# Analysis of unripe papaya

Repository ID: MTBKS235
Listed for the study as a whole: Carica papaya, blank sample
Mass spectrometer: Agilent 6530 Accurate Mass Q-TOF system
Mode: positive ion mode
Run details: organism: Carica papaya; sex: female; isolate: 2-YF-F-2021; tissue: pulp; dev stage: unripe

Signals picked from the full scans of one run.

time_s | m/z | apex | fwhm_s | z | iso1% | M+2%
2233 | 399.235 | 1.4e3 | 10 | - | - | -
2233 | 433.329 | 1.6e3 | 12 | - | - | -
2233 | 628.497 | 1.4e3 | 2 | - | - | -
2234 | 626.495 | 2.8e3 | 24 | - | - | -
2234 | 634.465 | 1.4e3 | 12 | 3 | 65 | -
2234 | 370.313 | 2.3e3 | 5 | - | - | -
2234 | 629.420 | 1.4e3 | 3 | - | - | -
2234 | 340.394 | 2.4e3 | 2 | - | - | -
2234 | 384.345 | 2.1e3 | 5 | - | - | -
2234 | 699.589 | 1.4e3 | 3 | - | - | -
2235 | 419.472 | 1.5e3 | 3 | - | - | -
2235 | 629.377 | 1.6e3 | 3 | - | - | -
2236 | 605.122 | 1.7e3 | 11 | - | - | -
2237 | 338.338 | 1.5e3 | 2 | 1 | 28 | -
2239 | 398.230 | 3.9e3 | 61 | - | - | -
2239 | 384.343 | 2.7e3 | 7 | - | - | -
2239 | 338.339 | 1.5e3 | 15 | - | - | -
2241 | 762.214 | 1.4e3 | 9 | - | - | -
2241 | 518.406 | 1.5e3 | 8 | 1 | 47 | -
2242 | 279.158 | 2.9e3 | 39 | - | - | -
2242 | 604.451 | 2.6e3 | 41 | - | - | -
2242 | 112.086 | 1.7e3 | 58 | - | - | -
2245 | 452.361 | 1.8e3 | 4 | - | - | -
2245 | 130.050 | 1.8e3 | 48 | - | - | -
2245 | 312.360 | 1.4e3 | 13 | - | - | -
2246 | 447.349 | 1.6e3 | 18 | - | - | -
2247 | 516.421 | 1.5e3 | 12 | - | - | -
2247 | 663.450 | 1.5e3 | 13 | - | - | -
2248 | 489.394 | 1.8e3 | 30 | - | - | -
2249 | 629.378 | 1.7e3 | 10 | - | - | -
2249 | 628.499 | 1.4e3 | 9 | - | - | -
2252 | 545.457 | 4.1e3 | 23 | - | - | -
2254 | 449.332 | 1.4e3 | 36 | - | - | -
2255 | 629.382 | 1.5e3 | 7 | - | - | -
2255 | 699.586 | 1.4e3 | 21 | - | - | -
2255 | 130.052 | 1.4e3 | 3 | - | - | -
2255 | 432.190 | 1.4e3 | 6 | 1 | 38 | -
2256 | 312.358 | 1.6e3 | 3 | - | - | -
2259 | 540.530 | 2.8e3 | 9 | 1 | 36 | -
2259 | 621.267 | 4.2e3 | 6 | - | - | -
